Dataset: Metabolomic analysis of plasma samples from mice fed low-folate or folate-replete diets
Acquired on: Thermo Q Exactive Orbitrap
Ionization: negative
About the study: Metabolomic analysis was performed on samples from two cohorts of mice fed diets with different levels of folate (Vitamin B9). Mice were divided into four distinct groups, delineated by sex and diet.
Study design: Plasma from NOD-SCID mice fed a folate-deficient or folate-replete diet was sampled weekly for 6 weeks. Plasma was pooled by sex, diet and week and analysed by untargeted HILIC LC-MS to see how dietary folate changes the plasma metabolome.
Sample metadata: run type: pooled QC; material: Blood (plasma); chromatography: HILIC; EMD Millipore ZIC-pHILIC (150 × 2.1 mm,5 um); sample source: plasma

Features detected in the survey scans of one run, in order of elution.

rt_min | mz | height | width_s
0.33 | 89.025 | 3.5e5 | 18
0.33 | 125.900 | 4.6e4 | 7
0.47 | 125.900 | 5.9e4 | 17
0.47 | 467.142 | 4.3e4 | 86
0.57 | 139.007 | 4.4e5 | 12
0.57 | 125.900 | 4.4e4 | 24
0.61 | 89.025 | 3.1e5 | 7
0.75 | 343.065 | 6.2e4 | 86
0.83 | 139.007 | 4.5e5 | 16
0.95 | 125.900 | 4.9e4 | 15
1.00 | 292.892 | 8.6e4 | 87
1.00 | 414.877 | 6.1e4 | 86
1.02 | 396.866 | 1.3e5 | 86
1.02 | 214.833 | 5.2e4 | 86
1.08 | 125.900 | 5.4e4 | 13
1.18 | 143.108 | 3.8e5 | 30
1.28 | 89.025 | 3.4e5 | 40
1.28 | 125.900 | 5.9e4 | 10
1.34 | 474.844 | 7.9e4 | 86
1.34 | 310.903 | 5.2e4 | 86
1.44 | 194.869 | 6.9e4 | 80
1.44 | 196.867 | 6.4e4 | 85
1.44 | 125.900 | 6.4e4 | 10
1.44 | 212.835 | 4.8e4 | 86
1.46 | 79.957 | 5.5e4 | 56
1.46 | 169.834 | 4.3e4 | 41
1.48 | 106.041 | 4.1e5 | 5
1.48 | 367.013 | 3.6e5 | 8
1.48 | 109.041 | 3.0e5 | 5
1.48 | 125.036 | 1.2e5 | 7
1.48 | 111.020 | 8.7e4 | 4
1.48 | 137.036 | 8.0e4 | 5
1.48 | 118.041 | 7.2e4 | 5
1.48 | 166.062 | 7.2e4 | 4
1.48 | 91.030 | 6.9e4 | 5
1.50 | 366.015 | 4.3e5 | 8
1.50 | 365.017 | 2.2e5 | 8
1.50 | 368.012 | 1.6e5 | 11
1.50 | 907.538 | 7.5e4 | 5
1.50 | 461.752 | 5.4e4 | 6
1.50 | 479.321 | 5.0e4 | 5
1.50 | 314.075 | 4.9e4 | 6
1.52 | 298.083 | 2.2e5 | 9
1.52 | 881.524 | 2.1e5 | 21
1.52 | 669.076 | 2.1e5 | 9
1.52 | 901.370 | 1.4e5 | 12
1.52 | 911.568 | 1.3e5 | 9
1.52 | 462.257 | 8.4e4 | 7
1.52 | 280.743 | 8.1e4 | 7
1.52 | 298.093 | 7.4e4 | 6
1.52 | 289.078 | 5.9e4 | 7
1.52 | 369.010 | 5.6e4 | 7
1.54 | 833.524 | 4.0e5 | 20
1.54 | 98.398 | 3.9e5 | 12
1.54 | 279.735 | 3.4e5 | 13
1.54 | 909.556 | 2.9e5 | 10
1.54 | 745.509 | 2.8e5 | 10
1.54 | 628.506 | 2.7e5 | 13
1.54 | 736.524 | 2.4e5 | 13
1.54 | 98.510 | 2.0e5 | 10
1.54 | 671.073 | 1.7e5 | 8
1.54 | 771.525 | 1.3e5 | 8
1.54 | 673.072 | 1.3e5 | 6
1.54 | 529.217 | 1.3e5 | 10
1.54 | 506.272 | 1.2e5 | 8
1.54 | 667.079 | 1.1e5 | 7
1.54 | 604.464 | 1.0e5 | 8
1.54 | 769.509 | 9.6e4 | 10
1.54 | 280.113 | 8.6e4 | 8
1.54 | 637.310 | 6.7e4 | 5
1.54 | 789.530 | 5.5e4 | 6
1.56 | 534.303 | 3.3e5 | 9
1.56 | 473.284 | 3.2e5 | 13
1.56 | 773.540 | 2.4e5 | 10
1.56 | 277.720 | 2.3e5 | 14
1.56 | 618.481 | 1.6e5 | 10
1.56 | 889.577 | 1.5e5 | 16
1.56 | 461.250 | 1.1e5 | 7
1.56 | 697.297 | 9.4e4 | 6
1.56 | 93.731 | 9.2e4 | 9
1.56 | 95.283 | 7.4e4 | 9
1.56 | 127.898 | 6.8e4 | 8
1.56 | 98.508 | 6.4e4 | 7
1.58 | 861.556 | 4.7e5 | 15
1.58 | 282.281 | 4.7e5 | 10
1.58 | 626.275 | 3.6e5 | 9
1.58 | 653.304 | 3.1e5 | 7
1.58 | 577.486 | 2.8e5 | 14
1.58 | 434.310 | 2.8e5 | 13
1.58 | 456.275 | 2.3e5 | 12
1.58 | 576.474 | 1.4e5 | 7
1.58 | 714.513 | 1.4e5 | 7
1.58 | 284.296 | 1.0e5 | 5
1.58 | 531.214 | 9.8e4 | 6
1.58 | 276.210 | 7.6e4 | 8
1.58 | 498.931 | 6.9e4 | 5
1.58 | 79.957 | 6.7e4 | 6
1.60 | 337.312 | 3.8e5 | 17
1.60 | 429.375 | 3.7e5 | 13
1.60 | 738.511 | 3.2e5 | 18
1.60 | 286.223 | 2.9e5 | 14
1.60 | 328.287 | 2.7e5 | 9
1.60 | 533.459 | 2.5e5 | 12
1.60 | 288.240 | 2.5e5 | 14
1.60 | 264.210 | 2.4e5 | 16
1.60 | 834.528 | 2.3e5 | 10
1.60 | 573.455 | 2.2e5 | 12
1.60 | 721.484 | 2.2e5 | 14
1.60 | 574.456 | 2.0e5 | 10
1.60 | 421.228 | 1.9e5 | 14
1.60 | 502.399 | 1.7e5 | 8
1.60 | 333.280 | 1.7e5 | 9
1.60 | 767.547 | 1.5e5 | 7
1.60 | 90.952 | 1.4e5 | 7
1.60 | 94.069 | 1.3e5 | 8
1.60 | 590.448 | 1.2e5 | 8
1.60 | 272.208 | 8.6e4 | 6
1.60 | 381.233 | 8.2e4 | 5
1.61 | 287.231 | 3.5e5 | 23
1.61 | 250.195 | 3.0e5 | 22
1.61 | 125.900 | 2.2e5 | 36
1.61 | 890.561 | 1.9e5 | 14
1.61 | 266.226 | 1.8e5 | 10
1.61 | 397.228 | 1.5e5 | 8
1.61 | 804.556 | 1.4e5 | 10
1.61 | 719.470 | 1.2e5 | 8
1.61 | 553.427 | 1.1e5 | 7
1.61 | 913.585 | 8.4e4 | 9
1.63 | 699.499 | 4.2e5 | 11
1.63 | 671.469 | 4.2e5 | 22
1.63 | 575.471 | 3.6e5 | 14
1.63 | 93.621 | 3.1e5 | 12
1.63 | 561.492 | 3.1e5 | 15
1.63 | 556.448 | 3.0e5 | 13
1.63 | 841.550 | 2.9e5 | 14
1.63 | 529.427 | 2.8e5 | 10
1.63 | 224.179 | 2.4e5 | 9
1.63 | 96.287 | 2.1e5 | 12
1.63 | 792.546 | 2.1e5 | 14
1.63 | 780.560 | 2.1e5 | 12
1.63 | 339.328 | 2.0e5 | 9
1.63 | 134.865 | 2.0e5 | 30
1.63 | 748.533 | 1.9e5 | 13
1.63 | 432.223 | 1.8e5 | 8
1.63 | 93.732 | 1.7e5 | 10
1.63 | 864.546 | 1.7e5 | 12
1.63 | 758.576 | 1.3e5 | 3
1.63 | 96.399 | 1.2e5 | 13
1.63 | 451.381 | 1.0e5 | 9
1.65 | 501.396 | 4.5e5 | 16
1.65 | 756.560 | 3.8e5 | 22
1.65 | 357.281 | 3.6e5 | 15
1.65 | 132.868 | 3.4e5 | 29
1.65 | 764.529 | 3.2e5 | 17
1.65 | 475.381 | 3.0e5 | 18
1.65 | 353.201 | 2.9e5 | 17
1.65 | 91.065 | 2.6e5 | 9
1.65 | 742.543 | 2.2e5 | 13
1.65 | 365.344 | 2.1e5 | 9
1.65 | 297.048 | 1.8e5 | 9
1.65 | 93.845 | 1.6e5 | 10
1.65 | 91.178 | 1.4e5 | 10
1.67 | 449.365 | 4.4e5 | 16
1.67 | 873.610 | 3.5e5 | 21
1.67 | 499.380 | 3.1e5 | 21
1.67 | 746.516 | 3.0e5 | 16
1.67 | 571.168 | 2.5e5 | 13
1.67 | 747.522 | 2.3e5 | 13
1.67 | 313.079 | 1.9e5 | 8
1.67 | 308.297 | 1.8e5 | 6
1.67 | 519.406 | 1.7e5 | 9
1.69 | 763.567 | 4.3e5 | 16
1.69 | 893.581 | 3.8e5 | 17
1.69 | 471.349 | 3.1e5 | 16
1.69 | 503.411 | 2.9e5 | 18
1.69 | 293.249 | 2.9e5 | 18
1.69 | 421.334 | 2.6e5 | 14
1.69 | 280.229 | 2.4e5 | 11
1.69 | 254.250 | 2.1e5 | 15
1.69 | 386.239 | 1.7e5 | 10
1.71 | 255.340 | 4.4e5 | 9
1.71 | 417.302 | 4.2e5 | 14
1.71 | 766.544 | 4.0e5 | 16
1.71 | 297.281 | 3.7e5 | 17
1.71 | 390.241 | 3.2e5 | 11
1.71 | 94.069 | 2.3e5 | 15
1.71 | 750.551 | 2.1e5 | 9
1.71 | 71.013 | 2.1e5 | 15
1.71 | 509.289 | 1.4e5 | 11
1.73 | 196.985 | 3.7e5 | 13
1.73 | 70.314 | 3.2e5 | 16
1.73 | 265.157 | 2.9e5 | 8
1.73 | 726.517 | 2.2e5 | 14
1.73 | 296.232 | 2.1e5 | 16
1.73 | 757.564 | 2.1e5 | 14
1.73 | 672.472 | 2.0e5 | 20
1.73 | 673.485 | 1.7e5 | 9
1.75 | 419.318 | 4.6e5 | 11
1.75 | 326.188 | 4.4e5 | 16
1.75 | 205.160 | 4.3e5 | 7
1.75 | 463.344 | 4.3e5 | 14
1.75 | 376.253 | 3.8e5 | 17
1.75 | 231.168 | 2.8e5 | 13
1.75 | 335.060 | 2.8e5 | 9
1.75 | 517.391 | 2.1e5 | 10
1.75 | 93.621 | 2.1e5 | 15
1.75 | 695.470 | 2.1e5 | 24
1.75 | 196.147 | 2.0e5 | 10
1.75 | 248.582 | 1.8e5 | 9
1.75 | 236.179 | 1.7e5 | 15
1.75 | 195.176 | 1.5e5 | 8
1.77 | 443.318 | 4.0e5 | 15
1.77 | 393.302 | 2.7e5 | 10
1.77 | 247.171 | 2.4e5 | 10
1.77 | 474.368 | 2.3e5 | 18
1.77 | 321.244 | 2.0e5 | 21
1.77 | 232.176 | 1.6e5 | 10
1.79 | 223.029 | 4.6e5 | 14
1.79 | 291.037 | 2.8e5 | 8
1.79 | 252.205 | 2.3e5 | 13
1.79 | 365.271 | 2.0e5 | 13
1.79 | 236.106 | 1.8e5 | 20
1.81 | 211.171 | 4.1e5 | 13
1.81 | 492.310 | 4.0e5 | 23
1.81 | 377.201 | 3.0e5 | 6
1.81 | 603.315 | 2.5e5 | 17
1.81 | 258.242 | 2.4e5 | 11
1.81 | 568.365 | 1.7e5 | 15
1.82 | 339.255 | 4.6e5 | 16
1.82 | 453.283 | 4.6e5 | 20
1.82 | 566.327 | 4.0e5 | 24
1.82 | 209.119 | 3.8e5 | 9
1.82 | 469.366 | 3.6e5 | 13
1.82 | 223.134 | 3.6e5 | 15
1.82 | 610.376 | 3.3e5 | 20
1.82 | 507.253 | 3.2e5 | 18
1.82 | 294.172 | 3.1e5 | 10
1.82 | 849.610 | 3.0e5 | 34
1.82 | 294.180 | 2.7e5 | 9
1.82 | 455.220 | 2.5e5 | 20
1.82 | 521.345 | 2.5e5 | 10
1.82 | 235.134 | 1.9e5 | 8
1.82 | 188.097 | 1.9e5 | 7
1.82 | 78.958 | 1.5e5 | 20
1.82 | 501.301 | 1.5e5 | 8
1.82 | 446.337 | 1.1e5 | 10
1.84 | 608.358 | 4.3e5 | 17
1.84 | 269.140 | 3.7e5 | 11
1.84 | 461.328 | 3.0e5 | 14
1.84 | 335.224 | 2.6e5 | 16
1.84 | 358.225 | 2.2e5 | 13
1.84 | 508.259 | 1.9e5 | 10
1.84 | 564.333 | 1.9e5 | 20
1.84 | 221.086 | 1.9e5 | 7
1.84 | 78.959 | 1.7e5 | 21
1.84 | 310.239 | 1.6e5 | 9
1.84 | 328.214 | 1.4e5 | 6
1.84 | 538.316 | 1.4e5 | 16
1.86 | 89.025 | 4.3e5 | 158
1.86 | 484.259 | 3.2e5 | 23
1.86 | 332.037 | 3.2e5 | 6
1.86 | 251.129 | 3.1e5 | 17
1.86 | 496.277 | 2.9e5 | 10
1.86 | 326.235 | 2.5e5 | 9
1.86 | 233.155 | 2.2e5 | 24
1.86 | 952.576 | 2.2e5 | 17
1.86 | 579.316 | 1.4e5 | 22
1.88 | 180.019 | 4.1e5 | 22
1.88 | 250.146 | 3.9e5 | 11
1.88 | 252.161 | 3.7e5 | 8
1.88 | 314.198 | 2.8e5 | 9
1.88 | 266.140 | 2.6e5 | 9
1.88 | 240.161 | 2.5e5 | 11
1.88 | 337.239 | 2.3e5 | 13
1.88 | 327.255 | 2.0e5 | 9
1.88 | 286.240 | 1.5e5 | 15
1.88 | 449.328 | 1.3e5 | 18
1.90 | 371.209 | 2.4e5 | 11
1.90 | 331.250 | 2.3e5 | 13
1.90 | 270.171 | 2.3e5 | 6
1.90 | 340.214 | 2.0e5 | 8
1.90 | 930.587 | 1.9e5 | 14
1.90 | 264.161 | 1.9e5 | 32
1.90 | 504.309 | 1.8e5 | 13
1.90 | 574.318 | 1.7e5 | 14
1.90 | 261.008 | 1.6e5 | 8
1.90 | 595.291 | 1.5e5 | 11
1.90 | 700.504 | 1.1e5 | 24
1.92 | 570.344 | 3.9e5 | 25
1.92 | 166.041 | 2.8e5 | 7
1.92 | 287.223 | 2.4e5 | 10
1.92 | 226.182 | 2.3e5 | 16
1.92 | 490.295 | 2.2e5 | 21
1.92 | 540.332 | 2.1e5 | 20
1.92 | 673.485 | 1.3e5 | 20
1.92 | 344.209 | 1.2e5 | 7
1.94 | 512.269 | 4.0e5 | 14
1.94 | 550.316 | 4.0e5 | 9
1.94 | 211.134 | 3.4e5 | 11
1.94 | 330.265 | 3.4e5 | 17
1.94 | 209.095 | 3.1e5 | 6
1.94 | 462.274 | 3.0e5 | 24
1.94 | 149.010 | 2.9e5 | 8
1.94 | 928.574 | 2.9e5 | 17
1.94 | 179.092 | 2.9e5 | 13
1.94 | 114.936 | 2.8e5 | 102
1.94 | 162.116 | 2.0e5 | 10
1.94 | 492.250 | 1.8e5 | 17
1.94 | 156.116 | 1.5e5 | 9
1.94 | 167.038 | 1.2e5 | 5
1.94 | 942.593 | 1.2e5 | 8
1.94 | 224.179 | 1.2e5 | 9
1.94 | 353.235 | 1.1e5 | 15
1.96 | 578.312 | 4.4e5 | 21
1.96 | 329.234 | 3.6e5 | 15
1.96 | 365.141 | 2.2e5 | 9
1.96 | 598.374 | 1.6e5 | 22
1.96 | 764.570 | 1.3e5 | 14
1.96 | 214.145 | 9.5e4 | 8
1.96 | 279.735 | 9.1e4 | 6
1.96 | 369.157 | 9.0e4 | 10
1.98 | 468.251 | 4.0e5 | 24
1.98 | 328.250 | 3.9e5 | 14
1.98 | 224.130 | 3.5e5 | 12
1.98 | 183.103 | 3.0e5 | 15
1.98 | 325.239 | 2.8e5 | 14
1.98 | 349.004 | 2.2e5 | 14
1.98 | 339.690 | 2.1e5 | 17
1.98 | 431.220 | 1.8e5 | 21
1.98 | 125.001 | 1.7e5 | 11
1.98 | 199.135 | 1.7e5 | 15
1.98 | 333.208 | 1.3e5 | 20
2.00 | 407.221 | 4.7e5 | 17
2.00 | 520.342 | 3.8e5 | 22
2.00 | 281.269 | 2.4e5 | 10
2.00 | 177.093 | 2.4e5 | 9
2.00 | 904.575 | 2.3e5 | 12
2.00 | 121.102 | 1.7e5 | 9
2.00 | 229.145 | 1.4e5 | 17
2.00 | 542.347 | 1.4e5 | 16
2.00 | 578.349 | 1.2e5 | 5
2.00 | 272.187 | 9.7e4 | 9
2.00 | 248.974 | 9.0e4 | 10
2.02 | 495.329 | 4.4e5 | 24
2.02 | 187.089 | 3.8e5 | 14
2.02 | 256.192 | 3.1e5 | 7
2.02 | 147.118 | 1.5e5 | 8
2.02 | 384.186 | 1.5e5 | 8
2.02 | 323.224 | 1.2e5 | 18
2.02 | 395.221 | 1.0e5 | 9
2.02 | 316.043 | 1.0e5 | 6
2.04 | 528.295 | 2.4e5 | 13
2.04 | 343.214 | 2.3e5 | 13
2.04 | 203.129 | 2.1e5 | 10
2.04 | 231.161 | 1.7e5 | 10
2.04 | 299.224 | 1.3e5 | 9
2.04 | 542.310 | 1.3e5 | 16
2.04 | 321.208 | 1.1e5 | 15
2.05 | 170.119 | 2.3e5 | 18
2.05 | 344.245 | 1.2e5 | 16
2.05 | 611.380 | 1.1e5 | 16
2.07 | 345.208 | 3.9e5 | 15
2.07 | 213.093 | 3.3e5 | 7
2.07 | 333.008 | 2.7e5 | 10
2.07 | 154.100 | 2.5e5 | 9
2.07 | 187.098 | 2.3e5 | 13
2.07 | 369.214 | 1.2e5 | 7
2.07 | 157.051 | 1.0e5 | 223
2.07 | 286.167 | 9.2e4 | 12
2.09 | 225.150 | 2.1e5 | 8
2.09 | 321.193 | 1.7e5 | 7
2.09 | 347.155 | 1.7e5 | 10
2.09 | 145.124 | 7.7e4 | 7
2.09 | 340.191 | 7.4e4 | 5
2.11 | 583.258 | 3.6e5 | 10
2.11 | 307.192 | 1.5e5 | 12
2.11 | 243.174 | 1.1e5 | 7
2.11 | 337.040 | 1.1e5 | 10
2.11 | 225.008 | 1.1e5 | 8
2.11 | 329.198 | 9.9e4 | 7
2.13 | 305.144 | 4.3e5 | 8
2.13 | 295.192 | 4.1e5 | 9
2.13 | 358.170 | 2.8e5 | 6
2.13 | 297.208 | 2.6e5 | 9
2.13 | 415.199 | 2.3e5 | 9
2.13 | 425.232 | 1.5e5 | 16
2.13 | 250.055 | 1.3e5 | 5
2.13 | 361.203 | 1.1e5 | 14
2.13 | 271.086 | 8.3e4 | 5
2.13 | 152.036 | 6.7e4 | 123
2.13 | 861.556 | 6.1e4 | 13
2.15 | 319.123 | 4.1e5 | 9
2.15 | 142.100 | 3.1e5 | 7
2.15 | 245.140 | 2.5e5 | 8
2.15 | 499.308 | 2.4e5 | 8
2.15 | 344.209 | 1.5e5 | 9
2.15 | 381.205 | 1.4e5 | 23
2.15 | 148.100 | 1.3e5 | 8
2.15 | 279.136 | 9.1e4 | 5
2.15 | 832.576 | 8.3e4 | 20
